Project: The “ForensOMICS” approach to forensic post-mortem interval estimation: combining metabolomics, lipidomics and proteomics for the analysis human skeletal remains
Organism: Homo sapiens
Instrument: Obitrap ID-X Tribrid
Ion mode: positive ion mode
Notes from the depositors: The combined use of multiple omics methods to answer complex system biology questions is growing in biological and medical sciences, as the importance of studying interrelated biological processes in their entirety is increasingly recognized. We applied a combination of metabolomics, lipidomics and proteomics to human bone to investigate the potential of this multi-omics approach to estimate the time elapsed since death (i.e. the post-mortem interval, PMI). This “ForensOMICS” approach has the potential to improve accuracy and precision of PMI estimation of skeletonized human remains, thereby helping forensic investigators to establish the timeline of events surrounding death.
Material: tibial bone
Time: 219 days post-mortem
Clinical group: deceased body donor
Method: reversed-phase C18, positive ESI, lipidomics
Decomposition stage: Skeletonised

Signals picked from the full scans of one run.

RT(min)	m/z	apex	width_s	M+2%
10.10	846.291	2.4e5	6	-
10.10	665.796	2.0e5	10	-
10.10	761.581	1.8e5	7	-
10.10	619.621	1.7e5	3	-
10.11	694.670	3.3e5	4	-
10.11	744.582	2.8e5	8	-
10.11	826.711	2.7e5	6	-
10.11	847.291	2.6e5	3	-
10.11	676.659	2.4e5	4	-
10.11	726.638	2.3e5	11	-
10.11	862.746	2.1e5	12	-
10.11	1038.776	1.8e5	9	-
10.11	930.774	1.7e5	13	-
10.12	549.062	2.9e5	6	-
10.13	924.742	2.6e5	5	-
10.14	887.721	3.3e5	4	-
10.14	692.652	2.5e5	4	-
10.14	506.392	2.4e5	7	-
10.14	531.524	2.0e5	4	-
10.14	467.414	1.9e5	13	-
10.15	690.636	7.9e5	5	-
10.15	622.591	7.4e5	4	-
10.15	644.633	4.8e5	4	-
10.15	916.793	4.2e5	8	25
10.15	942.809	2.9e5	12	-
10.15	896.710	2.7e5	4	-
10.15	656.530	2.2e5	9	-
10.15	873.653	2.2e5	4	-
10.15	594.946	2.1e5	23	-
10.15	378.330	2.1e5	8	-
10.15	968.164	2.0e5	13	-
10.15	504.702	1.9e5	9	-
10.15	1108.833	1.9e5	3	-
10.15	576.534	1.9e5	9	-
10.15	568.478	1.7e5	14	-
10.15	587.623	1.7e5	6	-
10.15	646.499	1.7e5	4	-
10.15	924.639	1.6e5	11	-
10.16	713.712	4.4e5	4	-
10.16	636.445	4.0e5	5	-
10.16	888.762	3.4e5	17	-
10.16	616.959	3.3e5	6	-
10.16	491.876	3.3e5	7	-
10.16	914.778	3.3e5	13	-
10.16	541.414	3.2e5	6	-
10.16	1092.840	3.0e5	3	-
10.16	1031.806	2.8e5	6	-
10.16	837.089	2.7e5	27	-
10.16	925.746	2.7e5	5	-
10.16	891.742	2.4e5	12	-
10.16	536.403	2.2e5	27	-
10.16	962.833	2.1e5	4	-
10.16	484.381	1.7e5	19	-
10.16	909.620	1.7e5	10	-
10.17	684.626	3.5e5	7	-
10.18	688.620	2.3e5	5	-
10.19	710.665	2.5e5	5	-
10.19	843.730	1.7e5	6	-
10.20	648.628	6.5e5	5	-
10.20	1030.802	4.7e5	5	-
10.20	720.646	2.2e5	5	-
10.20	908.772	1.8e5	3	-
10.21	681.686	2.9e5	5	-
10.21	722.609	1.7e5	4	-
10.22	1009.307	2.2e5	3	-
10.22	1008.305	1.9e5	4	-
10.23	708.628	2.7e5	5	-
10.23	1010.306	2.3e5	3	-
10.23	672.626	2.1e5	6	-
10.23	441.297	1.6e5	16	-
10.26	646.610	2.1e5	6	-
10.27	695.146	1.6e5	4	-
10.28	383.331	2.8e5	5	-
10.28	607.763	2.6e5	12	-
10.28	519.711	2.1e5	11	-
10.28	569.068	1.9e5	12	-
10.30	448.337	2.9e5	14	-
10.30	510.033	2.4e5	7	-
10.30	624.956	2.3e5	19	-
10.30	514.375	2.2e5	11	-
10.31	924.741	7.6e5	4	21
10.31	861.671	6.8e5	6	-
10.31	879.685	2.5e5	5	-
10.31	945.650	2.5e5	7	-
10.31	511.439	2.1e5	16	-
10.31	752.712	1.8e5	5	-
10.31	771.594	1.8e5	7	-
10.31	1120.842	1.8e5	7	-
10.31	881.115	1.7e5	7	-
10.31	797.611	1.7e5	3	-
10.31	866.774	1.7e5	19	-
10.32	519.042	5.5e5	5	-
10.33	695.480	1.8e5	11	-
10.35	598.085	3.2e5	5	-
10.35	627.101	1.8e5	22	-
10.36	892.746	1.8e5	4	-
10.38	785.622	5.7e5	5	13
10.38	825.584	4.8e5	3	26
10.38	836.654	2.8e5	5	-
10.38	855.721	2.5e5	4	-
10.38	913.723	2.4e5	6	-
10.38	582.560	1.9e5	4	-
10.38	864.686	1.9e5	3	-
10.39	873.733	3.7e5	5	-
10.39	664.659	1.8e5	7	-
10.39	730.530	1.7e5	16	-
10.39	674.501	1.6e5	22	-
10.40	829.705	6.7e5	5	-
10.40	891.743	4.7e5	5	-
10.40	698.642	2.3e5	5	-
10.41	892.781	5.5e5	7	26
10.41	373.368	2.9e5	5	-
10.41	845.701	1.8e5	3	-
10.42	638.644	4.5e5	6	-
10.43	732.616	8.0e5	4	-
10.43	760.648	6.0e5	4	-
10.43	668.654	4.9e5	5	-
10.43	683.673	4.5e5	4	-
10.43	658.649	3.1e5	5	-
10.43	729.591	1.8e5	44	-
10.43	831.713	1.8e5	3	-
10.44	734.644	7.2e5	6	21
10.44	688.638	6.3e5	5	-
10.44	682.670	6.2e5	5	-
10.44	711.568	1.7e5	7	-
10.44	429.373	1.7e5	15	-
10.44	785.690	1.6e5	6	-
10.44	671.575	2.8e5	6	-
10.44	920.310	1.9e5	3	-
10.44	758.667	1.7e5	4	-
10.45	679.565	3.5e5	4	-
10.45	680.654	2.7e5	5	-
10.45	706.612	2.3e5	6	-
10.45	784.498	1.8e5	9	-
10.45	589.552	1.8e5	4	-
10.46	771.595	8.1e5	5	-
10.46	793.611	7.5e5	6	-
10.46	695.701	7.2e5	5	-
10.46	853.668	2.0e5	5	-
10.47	513.842	4.0e5	3	-
10.47	899.730	3.2e5	6	-
10.47	893.795	1.7e5	14	-
10.48	821.645	1.7e5	5	-
10.49	653.654	3.0e5	5	-
10.49	832.759	2.0e5	5	-
10.49	520.487	1.8e5	5	-
10.49	448.839	1.8e5	6	-
10.50	898.726	5.1e5	6	-
10.50	724.659	4.1e5	6	-
10.50	891.782	4.0e5	11	-
10.50	623.502	3.4e5	6	-
10.50	589.602	3.0e5	4	-
10.50	864.761	2.6e5	18	-
10.51	716.669	2.2e5	7	-
10.52	583.744	1.9e5	10	-
10.53	890.778	7.4e5	14	-
10.53	682.612	5.4e5	5	25
10.53	945.829	3.9e5	13	-
10.53	1082.322	3.3e5	3	66
10.53	760.577	3.2e5	14	-
10.53	665.796	2.6e5	12	-
10.53	725.662	2.4e5	6	-
10.53	767.730	2.3e5	5	-
10.53	811.707	2.3e5	7	-
10.53	921.689	2.3e5	13	-
10.53	969.756	2.3e5	5	-
10.53	820.659	2.2e5	9	-
10.53	848.689	2.0e5	10	-
10.53	862.747	2.0e5	10	-
10.53	895.734	1.9e5	15	-
10.53	824.732	1.9e5	8	-
10.53	866.598	1.9e5	21	-
10.54	1134.858	2.7e5	5	-
10.54	569.068	1.7e5	10	-
10.55	938.734	6.8e5	6	25
10.55	696.592	2.0e5	5	-
10.56	573.607	3.5e5	5	-
10.56	766.727	2.8e5	11	-
10.56	886.758	2.6e5	5	-
10.56	1085.322	2.5e5	4	-
10.56	724.624	1.8e5	4	-
10.56	817.607	1.7e5	4	-
10.58	582.560	2.5e5	5	-
10.58	665.634	1.9e5	3	-
10.61	916.794	6.8e5	16	-
10.61	678.675	3.5e5	4	-
10.61	896.736	2.0e5	11	-
10.62	944.825	5.1e5	12	-
10.62	793.611	4.7e5	5	-
10.62	685.553	4.5e5	6	-
10.62	832.701	2.5e5	6	-
10.62	785.784	2.0e5	3	-
10.62	656.454	1.9e5	8	-
10.62	578.746	1.8e5	7	-
10.63	641.777	1.7e5	11	-
10.65	844.083	5.7e5	12	-
10.65	585.476	3.4e5	13	-
10.65	674.641	3.4e5	4	-
10.65	622.439	3.1e5	8	-
10.65	698.589	2.5e5	4	-
10.65	728.668	2.4e5	2	-
10.65	700.638	2.3e5	5	-
10.65	525.042	1.8e5	3	-
10.65	511.439	1.7e5	11	-
10.66	817.609	8.2e5	5	20
10.66	796.738	3.3e5	4	-
10.66	922.666	2.6e5	12	-
10.67	795.627	7.8e5	5	-
10.67	520.451	3.7e5	5	-
10.67	839.665	2.8e5	5	-
10.67	680.805	1.9e5	12	-
10.68	541.450	4.8e5	7	-
10.68	1052.831	3.9e5	5	-
10.68	665.796	2.7e5	7	-
10.68	823.756	1.9e5	4	-
10.68	583.744	1.9e5	18	-
10.69	854.697	1.8e5	5	-
10.69	444.332	1.7e5	72	-
10.70	519.711	2.0e5	13	-
10.70	900.775	1.9e5	4	-
10.71	870.756	6.0e5	6	-
10.71	519.042	5.7e5	3	-
10.71	780.743	3.8e5	4	-
10.71	822.753	3.7e5	4	-
10.71	470.852	3.2e5	3	-
10.71	627.101	2.2e5	18	-
10.71	864.744	1.8e5	2	-
10.71	727.699	1.7e5	4	-
10.71	878.777	1.6e5	15	-
10.72	646.649	3.3e5	4	-
10.72	888.763	3.1e5	20	-
10.72	829.705	2.5e5	3	-
10.72	830.709	2.2e5	3	-
10.72	726.696	1.9e5	5	-
10.72	943.813	1.8e5	17	-
10.73	666.466	2.3e5	11	-
10.73	1148.873	1.8e5	6	-
10.73	686.641	2.5e5	5	-
10.77	383.331	4.6e5	5	-
10.77	914.779	3.0e5	8	-
10.78	942.810	2.9e5	17	-
10.78	781.746	1.9e5	8	-
10.78	504.367	1.8e5	5	-
10.79	679.601	1.9e5	4	-
10.81	871.734	1.8e5	3	-
10.81	895.812	1.7e5	19	-
10.82	884.773	4.4e5	7	-
10.82	509.698	2.6e5	30	-
10.82	866.777	2.3e5	19	-
10.82	1157.344	2.1e5	6	97
10.82	1004.839	2.0e5	4	-
10.83	711.699	1.7e5	6	-
10.83	683.665	1.7e5	6	-
10.87	792.743	5.1e5	6	-
10.87	535.506	2.6e5	10	-
10.88	712.658	5.5e5	6	-
10.88	908.769	3.8e5	8	-
10.88	1156.343	3.0e5	5	-
10.88	524.708	2.9e5	8	-
10.88	369.352	2.6e5	10	-
10.88	680.805	2.5e5	10	-
10.88	443.336	2.4e5	3	-
10.88	668.983	2.4e5	8	-
10.88	378.321	2.1e5	7	-
10.88	665.585	2.1e5	7	-
10.88	686.470	1.9e5	6	-
10.88	682.612	1.9e5	4	-
10.88	394.316	1.7e5	35	-
10.89	715.544	7.6e5	5	-
10.89	716.550	7.3e5	6	-
10.89	936.799	7.1e5	10	21
10.89	710.644	5.7e5	6	-
10.89	894.806	3.7e5	11	-
10.89	897.749	2.8e5	12	-
10.89	666.130	2.6e5	4	-
10.89	924.767	2.1e5	9	-
10.89	923.764	2.1e5	14	-
10.91	627.436	2.2e5	30	-
10.91	504.702	1.9e5	3	-
10.92	893.797	6.0e5	14	-
10.93	946.840	7.1e5	10	23
10.93	710.701	2.0e5	3	-
10.93	642.443	1.7e5	20	-
10.94	646.970	2.3e5	6	-
10.95	944.826	6.7e5	7	-
10.95	916.795	5.7e5	16	-
10.95	534.503	5.3e5	10	-
10.95	896.789	3.8e5	4	-
10.95	740.712	3.6e5	5	-
10.95	738.661	3.2e5	9	-
10.95	868.758	2.9e5	6	-
10.95	688.623	2.8e5	5	-
10.95	766.690	2.5e5	8	-
10.95	666.675	2.3e5	6	-
10.95	487.360	2.2e5	4	-
10.95	740.675	1.9e5	6	-
10.95	667.679	1.9e5	4	-
10.95	636.664	1.9e5	4	-
10.95	820.718	1.9e5	14	-
10.95	379.361	1.8e5	29	-
10.95	895.734	1.8e5	15	-
10.95	598.488	1.7e5	24	-
10.96	686.589	2.4e5	3	-
10.96	794.757	2.2e5	6	-
10.99	678.675	6.6e5	5	-
10.99	514.375	1.8e5	18	-
11.00	707.597	1.7e5	5	-
11.01	764.676	3.5e5	11	-
11.01	813.721	2.8e5	5	-
11.01	696.574	2.5e5	3	-
11.01	891.741	2.4e5	6	-
11.01	739.663	2.0e5	8	-
11.01	576.534	1.7e5	14	-
11.02	780.743	4.6e5	5	-
11.02	864.763	3.3e5	13	-
11.02	651.789	1.7e5	6	-
11.02	656.786	1.7e5	10	-
11.04	792.705	2.4e5	11	-
11.05	598.418	3.3e5	4	-
11.05	1018.854	2.3e5	6	-
11.05	884.709	1.9e5	13	-
11.05	968.165	1.7e5	13	-
11.06	641.777	1.8e5	36	-
11.06	883.706	1.7e5	5	-
11.07	572.932	2.2e5	7	-
11.07	651.535	1.8e5	5	-
11.08	734.586	2.8e5	5	-
11.08	651.455	2.7e5	7	-
11.09	815.690	5.1e5	5	-
11.09	816.697	4.3e5	5	-
11.09	878.758	3.9e5	3	-
11.09	827.701	2.9e5	8	-
11.09	964.882	2.2e5	5	-
11.09	732.722	2.1e5	8	-
11.09	591.568	2.0e5	3	-
11.09	1185.847	1.9e5	34	-
11.11	590.565	2.6e5	7	-
11.11	706.706	1.7e5	9	-
11.12	752.675	1.9e5	13	-
11.13	536.403	1.9e5	65	-
11.14	934.784	2.1e5	4	-
11.14	717.559	7.2e5	5	-
11.14	889.725	4.3e5	5	-
11.14	813.685	3.0e5	5	-
11.14	780.704	2.2e5	11	-
11.14	620.576	2.1e5	5	-
11.15	680.690	3.2e5	5	-
11.15	510.033	2.2e5	5	-
11.16	843.684	2.3e5	4	-
11.17	724.717	3.9e5	5	-
11.17	367.336	3.4e5	6	-
11.17	790.691	1.9e5	17	-
11.19	514.392	1.8e5	11	-
11.19	861.672	5.9e5	7	-
11.19	895.813	1.9e5	7	-
11.19	844.734	1.7e5	13	-
11.20	873.731	5.2e5	8	-
11.20	966.789	2.6e5	4	-
11.20	715.678	2.3e5	5	-
11.20	686.643	1.9e5	4	-
11.23	429.373	5.7e5	10	-
11.23	714.675	4.9e5	4	-
11.23	842.718	1.7e5	13	-
11.23	378.321	1.6e5	7	-
11.24	897.729	2.4e5	8	-
11.26	682.613	5.1e5	5	18
11.26	838.784	2.3e5	5	-
11.26	906.752	1.8e5	8	-
11.27	662.532	1.7e5	5	-
11.28	866.814	2.4e5	5	-
11.28	870.742	2.3e5	6	66
11.28	894.752	2.1e5	6	74
11.29	800.726	3.3e5	7	-
11.29	801.730	2.8e5	4	-
11.29	864.800	1.9e5	7	-
11.31	892.833	1.7e5	5	-
11.31	779.694	1.6e5	15	-
11.34	504.367	1.9e5	2	-
11.35	539.383	3.0e5	4	-
11.36	874.736	3.9e5	4	-
11.36	778.690	3.1e5	10	-
11.36	782.718	2.7e5	12	-
11.36	665.462	2.2e5	10	-
11.36	757.035	1.9e5	21	-
11.36	888.611	1.7e5	20	-
11.36	463.343	1.6e5	26	-
11.38	761.684	6.9e5	11	-
11.38	788.710	6.6e5	12	-
11.38	671.633	4.6e5	5	-
11.38	716.690	3.5e5	6	-
11.38	847.716	3.5e5	6	-
11.38	765.635	2.7e5	5	-
11.38	948.852	2.2e5	12	-
11.38	924.640	2.0e5	21	-
11.39	869.697	4.5e5	4	-
11.39	696.574	3.7e5	4	-
11.39	757.669	3.7e5	6	-
11.39	774.696	3.3e5	7	-
11.39	873.731	3.1e5	6	-
11.40	738.732	2.1e5	7	-
